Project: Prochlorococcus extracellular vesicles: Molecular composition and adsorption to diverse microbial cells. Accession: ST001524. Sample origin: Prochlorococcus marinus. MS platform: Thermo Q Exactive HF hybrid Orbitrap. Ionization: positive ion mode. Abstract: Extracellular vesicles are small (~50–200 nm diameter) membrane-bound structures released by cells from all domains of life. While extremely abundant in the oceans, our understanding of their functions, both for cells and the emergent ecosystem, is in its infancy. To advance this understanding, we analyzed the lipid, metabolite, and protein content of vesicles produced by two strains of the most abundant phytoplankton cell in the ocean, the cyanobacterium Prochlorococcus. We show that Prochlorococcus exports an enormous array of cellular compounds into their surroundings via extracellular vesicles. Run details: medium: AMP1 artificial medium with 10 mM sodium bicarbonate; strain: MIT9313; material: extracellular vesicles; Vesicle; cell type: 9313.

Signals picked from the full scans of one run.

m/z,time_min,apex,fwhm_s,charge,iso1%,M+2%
496.833,16.58,3.8e4,15,-,-,-
236.128,16.58,3.7e4,9,-,-,-
126.078,16.59,6.2e4,37,-,-,-
153.102,16.61,4.4e4,46,-,-,-
499.863,16.64,2.9e5,61,-,-,-
449.147,16.64,1.0e5,35,-,-,-
501.860,16.64,9.0e4,123,-,-,-
775.730,16.64,5.6e4,113,-,-,-
160.133,16.64,4.6e4,381,-,-,-
676.769,16.65,1.0e5,142,-,-,-
87.069,16.65,5.5e4,43,-,-,-
167.048,16.65,4.6e4,72,-,-,-
210.112,16.65,3.9e4,23,-,-,-
572.789,16.69,9.9e4,82,-,-,-
578.794,16.69,7.5e4,48,-,-,-
613.804,16.69,7.0e4,46,-,-,-
717.774,16.69,5.8e4,43,-,-,-
684.203,16.69,4.4e4,9,-,-,-
597.827,16.70,1.7e5,57,-,-,-
133.076,16.70,4.2e4,32,-,-,-
153.114,16.70,4.0e4,20,-,-,-
176.139,16.72,3.9e4,11,-,-,-
87.075,16.73,1.6e5,40,-,-,-
309.041,16.75,1.9e5,40,-,-,-
93.022,16.75,4.3e4,47,-,-,-
166.082,16.75,4.3e4,7,-,-,-
635.786,16.75,4.2e4,27,-,-,-
206.078,16.76,1.0e5,401,-,-,-
619.808,16.76,8.6e4,32,-,-,-
341.964,16.76,7.8e4,55,-,-,-
154.005,16.76,3.8e4,7,-,-,-
232.119,16.76,3.7e4,11,-,-,-
385.955,16.80,1.1e5,252,-,-,-
542.876,16.80,5.9e4,32,-,-,-
142.119,16.80,5.5e4,4,-,-,-
692.741,16.80,4.4e4,44,-,-,-
698.736,16.80,3.9e4,13,-,-,-
230.140,16.80,3.9e4,25,-,-,-
447.347,16.80,3.8e4,15,-,-,-
562.858,16.81,6.7e4,232,-,-,-
444.910,16.83,6.4e4,87,-,-,-
360.950,16.83,4.1e4,19,-,-,-
142.123,16.83,3.8e4,27,-,-,-
163.083,16.84,3.9e4,27,-,-,-
504.900,16.86,9.5e4,197,1,43,-
540.876,16.87,1.3e5,31,1,44,-
167.154,16.87,4.4e4,62,-,-,-
452.395,16.87,3.8e4,8,-,-,-
128.954,16.89,1.3e5,112,-,-,-
621.806,16.89,4.3e4,12,-,-,-
348.977,16.91,3.3e5,262,-,-,-
183.073,16.91,8.1e4,235,-,-,-
443.913,16.91,6.0e4,38,-,-,-
578.835,16.91,4.6e4,15,-,-,-
193.057,16.92,9.4e4,390,-,-,-
340.963,16.94,2.5e5,292,-,-,-
528.354,16.94,8.0e4,259,1,46,-
324.963,16.94,5.4e4,45,-,-,-
506.899,16.94,4.1e4,14,-,-,-
438.905,16.94,3.8e4,8,-,-,-
126.042,16.95,7.1e4,315,-,-,-
208.133,16.95,4.1e4,35,-,-,-
167.062,16.97,5.1e4,231,-,-,-
83.015,16.97,4.1e4,153,-,-,-
223.987,16.98,3.8e4,7,-,-,-
179.054,17.00,4.1e5,422,-,-,-
342.961,17.00,7.6e4,59,-,-,-
280.984,17.00,5.6e4,203,-,-,-
306.985,17.00,4.3e4,12,-,-,-
141.014,17.03,4.3e4,46,-,-,-
446.915,17.05,3.7e4,8,-,-,-
429.984,17.08,4.1e4,27,-,-,-
140.004,17.09,4.6e4,99,-,-,-
578.834,17.09,3.9e4,26,-,-,-
124.044,17.13,3.7e5,475,-,-,-
143.011,17.14,1.2e5,399,-,-,-
278.972,17.14,5.5e4,172,-,-,-
84.012,17.14,4.7e4,258,-,-,-
470.922,17.14,4.0e4,8,-,-,-
167.013,17.16,2.1e5,412,-,-,-
227.018,17.16,8.1e4,197,-,-,-
165.051,17.17,1.7e5,416,-,-,-
588.869,17.17,4.3e4,11,-,-,-
584.841,17.17,3.7e4,12,-,-,-
153.033,17.19,1.5e5,421,-,-,-
127.098,17.20,5.1e5,49,-,-,-
125.045,17.20,8.0e4,369,-,-,-
124.076,17.20,4.1e4,24,-,-,-
122.097,17.20,4.1e4,42,-,-,-
209.052,17.22,5.3e4,147,-,-,-
152.036,17.24,1.2e5,346,-,-,-
142.119,17.24,5.0e4,11,-,-,-
133.076,17.24,3.8e4,64,-,-,-
269.011,17.25,1.6e5,183,-,-,-
342.004,17.25,8.6e4,138,-,-,-
238.988,17.25,4.4e4,66,-,-,-
245.186,17.25,4.2e4,112,-,-,-
324.936,17.25,3.8e4,11,-,-,-
193.002,17.25,3.8e4,24,-,-,-
305.988,17.25,3.7e4,32,-,-,-
182.032,17.27,2.9e5,172,-,-,-
362.946,17.27,1.6e5,208,1,30,-
403.959,17.27,6.9e4,154,-,-,-
233.981,17.27,4.1e4,28,-,-,-
158.097,17.27,3.9e4,22,-,-,-
181.052,17.28,6.0e4,278,-,-,-
207.018,17.28,5.5e4,48,-,-,-
541.877,17.28,4.1e4,23,-,-,-
232.119,17.28,3.9e4,7,-,-,-
225.021,17.30,2.8e5,198,-,-,-
150.051,17.30,7.7e4,409,-,-,-
142.054,17.30,7.4e4,406,-,-,-
491.907,17.30,3.8e4,6,-,-,-
97.992,17.31,3.9e5,430,-,-,-
183.029,17.31,2.6e5,184,-,-,-
96.081,17.31,4.7e4,104,-,-,-
588.870,17.31,4.1e4,13,-,-,-
162.103,17.31,4.0e4,71,-,-,-
82.014,17.33,2.7e5,477,-,-,-
147.088,17.33,1.1e5,41,-,-,-
200.042,17.35,2.3e5,189,-,-,-
100.025,17.35,5.5e4,360,-,-,-
240.022,17.38,8.1e4,107,-,-,-
313.000,17.39,3.1e5,216,1,31,-
328.978,17.39,5.1e4,166,-,-,-
177.077,17.39,4.0e4,55,-,-,-
402.927,17.39,3.7e4,24,-,-,-
167.068,17.41,2.8e5,403,-,-,-
121.076,17.41,8.5e4,59,-,-,-
240.998,17.41,7.3e4,175,-,-,-
126.078,17.41,6.0e4,35,-,-,-
165.064,17.42,1.5e5,38,-,-,-
147.113,17.42,4.4e4,70,-,-,-
350.974,17.44,1.0e5,204,-,-,-
468.924,17.44,9.1e4,178,1,47,-
281.946,17.44,5.7e4,108,-,-,-
343.005,17.44,4.5e4,37,-,-,-
304.987,17.46,1.3e5,210,-,-,-
184.075,17.46,1.1e5,418,-,-,-
94.547,17.46,7.7e4,64,-,-,-
107.061,17.46,4.3e4,60,-,-,-
155.982,17.47,8.1e4,170,-,-,-
239.985,17.47,4.4e4,44,-,-,-
146.118,17.47,4.0e4,9,-,-,-
158.097,17.47,3.9e4,29,-,-,-
166.046,17.49,1.0e5,383,-,-,-
115.059,17.49,6.8e4,102,-,-,-
271.008,17.49,5.0e4,166,-,-,-
257.932,17.50,1.7e5,13,-,-,-
189.062,17.50,6.9e4,281,-,-,-
454.929,17.50,5.0e4,114,-,-,-
116.082,17.52,3.3e5,60,-,-,-
274.942,17.52,4.0e4,25,-,-,-
446.915,17.53,4.1e4,75,-,-,-
316.908,17.53,4.0e4,9,-,-,-
201.039,17.55,2.4e5,209,-,-,-
239.021,17.55,1.9e5,133,-,-,-
221.023,17.55,1.8e5,113,-,-,-
198.009,17.55,1.1e5,174,-,-,-
447.949,17.55,6.4e4,169,-,-,-
223.021,17.55,5.5e4,126,-,-,-
339.345,17.55,4.4e4,28,-,-,-
520.878,17.55,4.2e4,12,-,-,-
388.957,17.55,3.9e4,6,-,-,-
190.050,17.55,3.8e4,28,-,-,-
199.006,17.57,1.3e5,173,-,-,-
231.983,17.57,1.3e5,126,-,-,-
237.987,17.57,1.1e5,99,-,-,-
360.913,17.57,1.1e5,174,-,-,-
241.953,17.57,7.6e4,130,-,-,-
244.000,17.57,6.5e4,225,-,-,-
124.038,17.57,6.4e4,429,-,-,-
324.963,17.57,5.7e4,235,-,-,-
222.013,17.57,4.8e4,18,-,-,-
140.015,17.57,4.6e4,30,-,-,-
484.901,17.57,3.7e4,13,-,-,-
384.953,17.58,3.6e5,306,-,-,-
432.947,17.58,6.8e4,148,-,-,-
223.987,17.58,4.6e4,42,-,-,-
131.118,17.60,1.2e5,331,-,-,-
152.039,17.60,5.0e4,272,-,-,-
270.012,17.60,4.7e4,62,-,-,-
223.955,17.61,1.5e5,160,-,-,-
212.986,17.61,9.4e4,160,-,-,-
314.997,17.61,9.0e4,192,-,-,-
303.953,17.63,7.5e4,151,-,-,-
282.973,17.63,4.1e4,23,-,-,-
402.927,17.63,3.8e4,17,-,-,-
237.001,17.66,6.7e4,84,-,-,-
241.155,17.66,4.2e4,56,-,-,-
385.994,17.66,4.0e4,29,-,-,-
161.999,17.66,3.9e4,20,-,-,-
207.073,17.66,3.8e4,64,-,-,-
357.981,17.68,6.6e4,148,-,-,-
259.964,17.69,2.4e5,150,-,-,-
194.059,17.69,1.6e5,394,-,-,-
241.019,17.69,8.2e4,120,-,-,-
415.212,17.69,6.0e4,17,-,-,-
245.201,17.69,4.8e4,40,-,-,-
394.353,17.69,4.3e4,9,-,-,-
364.943,17.69,4.3e4,71,-,-,-
588.870,17.69,3.7e4,19,-,-,-
120.973,17.71,4.3e4,91,-,-,-
164.034,17.71,4.0e4,8,-,-,-
124.076,17.71,4.0e4,16,-,-,-
132.077,17.71,3.9e4,37,-,-,-
261.961,17.72,8.3e4,129,-,-,-
143.120,17.72,4.6e4,142,-,-,-
232.984,17.74,3.7e4,45,-,-,-
260.964,17.75,7.0e4,135,-,-,-
388.957,17.75,3.8e4,13,-,-,-
320.965,17.77,8.0e4,204,-,-,-
253.965,17.77,6.3e4,94,-,-,-
195.088,17.77,4.5e4,55,-,-,-
95.025,17.79,4.2e4,8,-,-,-
130.098,17.80,3.4e5,4,-,-,-
89.072,17.80,2.5e5,69,-,-,-
114.103,17.80,2.2e5,4,-,-,-
99.067,17.80,1.9e5,433,-,-,-
146.093,17.80,1.1e5,5,-,-,-
157.109,17.80,1.0e5,12,-,-,-
138.027,17.80,9.8e4,382,-,-,-
169.109,17.80,9.7e4,7,-,-,-
101.108,17.80,9.5e4,88,-,-,-
438.379,17.80,8.9e4,11,-,-,-
156.113,17.80,8.6e4,10,-,-,-
153.114,17.80,8.5e4,7,-,-,-
113.108,17.80,8.0e4,30,-,-,-
89.035,17.80,6.6e4,25,-,-,-
464.894,17.80,5.8e4,175,-,-,-
195.974,17.80,5.3e4,127,-,-,-
153.102,17.80,5.0e4,29,-,-,-
183.088,17.80,4.8e4,20,-,-,-
432.238,17.80,4.5e4,12,-,-,-
221.129,17.80,4.0e4,19,-,-,-
180.113,17.80,3.9e4,77,-,-,-
222.018,17.80,3.7e4,28,-,-,-
419.937,17.82,7.5e4,173,-,-,-
195.032,17.82,6.7e4,204,-,-,-
587.453,17.83,4.7e4,70,-,-,-
179.010,17.83,4.2e4,93,-,-,-
222.921,17.83,4.2e4,16,-,-,-
243.207,17.85,2.9e5,312,-,-,-
276.196,17.85,2.6e5,8,-,-,-
228.196,17.85,9.9e4,368,-,-,-
400.244,17.85,7.0e4,14,-,-,-
225.196,17.85,5.1e4,74,-,-,-
313.143,17.85,3.9e4,65,-,-,-
172.153,17.85,3.9e4,8,-,-,-
181.041,17.87,4.5e4,132,-,-,-
339.345,17.87,4.5e4,40,-,-,-
93.022,17.87,4.2e4,126,-,-,-
205.108,17.87,4.0e4,36,-,-,-
276.975,17.88,3.2e5,233,-,-,-
242.223,17.88,5.9e4,91,-,-,-
418.903,17.88,4.0e4,59,-,-,-
249.185,17.88,3.9e4,10,-,-,-
354.337,17.94,2.5e5,4,-,-,-
336.326,17.94,1.2e5,5,-,-,-
394.353,17.94,7.3e4,7,-,-,-
415.212,17.94,4.6e4,9,-,-,-
161.999,17.94,3.9e4,20,-,-,-
155.129,17.94,3.9e4,16,-,-,-
100.087,18.01,3.3e5,54,-,-,-
349.978,18.01,1.1e5,215,-,-,-
284.988,18.01,6.1e4,186,-,-,-
520.877,18.02,4.7e4,81,-,-,-
142.123,18.02,4.1e4,7,-,-,-
125.082,18.04,4.0e5,789,-,-,-
277.976,18.07,5.2e4,185,-,-,-
124.076,18.07,4.3e4,14,-,-,-
402.927,18.07,3.9e4,21,-,-,-
344.935,18.09,8.4e4,176,-,-,-
233.981,18.09,3.9e4,19,-,-,-
274.942,18.09,3.8e4,64,-,-,-
538.164,18.10,4.5e4,26,-,-,-
270.012,18.10,4.2e4,56,-,-,-
271.283,18.10,4.2e4,55,-,-,-
249.185,18.10,3.8e4,21,-,-,-
344.002,18.12,4.1e4,12,-,-,-
183.078,18.13,8.7e4,426,-,-,-
258.977,18.15,5.6e4,244,-,-,-
177.077,18.15,3.9e4,23,-,-,-
303.921,18.16,1.4e5,216,-,-,-
406.935,18.16,7.1e4,176,-,-,-
236.995,18.16,4.4e4,42,-,-,-
552.893,18.16,3.7e4,7,-,-,-
262.995,18.18,1.8e5,238,-,-,-
239.985,18.18,4.9e4,32,-,-,-
143.067,18.18,3.7e4,11,-,-,-
306.984,18.20,3.7e4,13,-,-,-
229.191,18.24,1.0e5,297,-,-,-
244.191,18.24,7.0e4,277,-,-,-
490.906,18.26,8.8e4,140,-,-,-
305.988,18.26,3.8e4,22,-,-,-
364.955,18.27,6.9e4,233,-,-,-
147.113,18.29,4.4e4,130,-,-,-
165.064,18.32,1.5e5,18,-,-,-
140.015,18.32,4.2e4,90,-,-,-
103.132,18.32,3.7e4,36,-,-,-
122.097,18.34,3.7e4,24,-,-,-
526.882,18.35,7.4e4,153,1,40,-
141.014,18.35,4.8e4,47,-,-,-
142.086,18.35,3.9e4,8,-,-,-
418.903,18.35,3.9e4,12,-,-,-
108.056,18.37,1.7e5,434,-,-,-
169.097,18.37,4.7e4,164,-,-,-
153.113,18.37,4.7e4,7,-,-,-
604.847,18.37,3.9e4,30,-,-,-
107.061,18.38,4.3e4,22,-,-,-
207.073,18.38,4.2e4,38,-,-,-
271.283,18.40,3.7e4,16,-,-,-
318.112,18.42,9.3e4,165,-,-,-
187.098,18.42,4.3e4,193,-,-,-
588.869,18.42,4.0e4,19,-,-,-
153.102,18.43,4.4e4,18,-,-,-
162.103,18.45,4.0e4,38,-,-,-
402.927,18.48,4.3e4,21,-,-,-
158.097,18.48,4.0e4,30,-,-,-
598.828,18.48,3.8e4,14,-,-,-
469.925,18.49,3.9e4,73,-,-,-
105.074,18.51,4.1e4,6,-,-,-
298.957,18.54,5.5e4,170,-,-,-
165.064,18.56,1.5e5,8,-,-,-
165.077,18.56,5.9e4,8,-,-,-
210.072,18.56,4.8e4,219,-,-,-
177.077,18.56,4.5e4,25,-,-,-
384.928,18.57,6.1e4,166,-,-,-
165.030,18.57,4.3e4,100,-,-,-
180.113,18.57,4.3e4,36,-,-,-
178.109,18.57,4.0e4,28,-,-,-
158.027,18.57,3.9e4,22,-,-,-
176.071,18.59,3.8e4,22,-,-,-
120.102,18.60,8.7e4,291,-,-,-
193.065,18.60,4.0e4,7,-,-,-
483.926,18.64,5.8e4,206,-,-,-
158.097,18.64,4.5e4,20,-,-,-
415.212,18.64,4.0e4,9,-,-,-
212.165,18.67,4.0e4,24,-,-,-
578.835,18.68,4.7e4,123,-,-,-
139.050,18.68,4.2e4,49,-,-,-
156.113,18.70,3.8e4,8,-,-,-
126.078,18.71,6.5e4,112,-,-,-
89.035,18.73,4.1e4,50,-,-,-
154.005,18.73,3.8e4,40,-,-,-
107.061,18.75,4.3e4,82,-,-,-
115.061,18.75,4.0e4,14,-,-,-
166.082,18.75,3.9e4,14,-,-,-
133.076,18.76,4.1e4,77,-,-,-
210.058,18.78,3.8e4,9,-,-,-
452.395,18.79,6.4e4,9,-,-,-
167.154,18.79,4.2e4,80,-,-,-
245.201,18.79,4.1e4,23,-,-,-
175.119,18.81,5.2e4,33,-,-,-
162.103,18.81,4.8e4,76,-,-,-
153.066,18.81,4.1e4,23,-,-,-
442.912,18.84,1.9e5,236,-,-,-
172.072,18.84,4.2e4,25,-,-,-
102.055,18.84,3.8e4,7,-,-,-
88.088,18.86,3.8e4,40,-,-,-
313.143,18.87,4.6e4,91,-,-,-
476.888,18.89,5.6e4,192,-,-,-
186.961,18.89,5.2e4,378,-,-,-
470.922,18.90,4.4e4,25,-,-,-
113.046,18.92,3.8e4,12,-,-,-
179.010,18.92,3.7e4,38,-,-,-
454.929,18.95,4.1e4,14,-,-,-
587.453,18.97,4.3e4,88,-,-,-
356.941,19.00,1.2e5,262,-,-,-
163.123,19.00,4.3e4,152,-,-,-
163.076,19.01,4.9e4,217,-,-,-
104.082,19.03,5.3e5,67,-,-,-
506.899,19.03,4.4e4,50,-,-,-
165.064,19.04,1.4e5,25,-,-,-
249.185,19.06,3.7e4,17,-,-,-
141.014,19.06,3.7e4,13,-,-,-
103.132,19.06,3.7e4,20,-,-,-
143.048,19.09,2.7e5,481,-,-,-
140.067,19.11,9.2e4,421,-,-,-
635.786,19.11,5.2e4,136,-,-,-
521.845,19.12,6.3e4,244,-,-,-
717.774,19.12,4.2e4,17,-,-,-
113.046,19.12,3.8e4,8,-,-,-
178.109,19.15,4.1e4,68,-,-,-
386.951,19.20,1.1e5,255,-,-,-
124.076,19.20,3.8e4,54,-,-,-
188.093,19.24,4.9e4,281,-,-,-
167.047,19.25,5.7e4,260,-,-,-
212.164,19.25,4.0e4,9,-,-,-
183.088,19.25,3.8e4,12,-,-,-
208.039,19.30,1.9e5,423,-,-,-
676.764,19.30,6.9e4,55,-,-,-
142.123,19.30,4.2e4,36,-,-,-
556.853,19.35,8.9e4,164,-,-,-
153.114,19.36,4.0e4,14,-,-,-
95.025,19.38,4.1e4,10,-,-,-
698.731,19.38,3.8e4,7,-,-,-
400.931,19.41,1.5e5,275,-,-,-
458.890,19.41,8.0e4,226,-,-,-
505.901,19.41,4.5e4,123,-,-,-
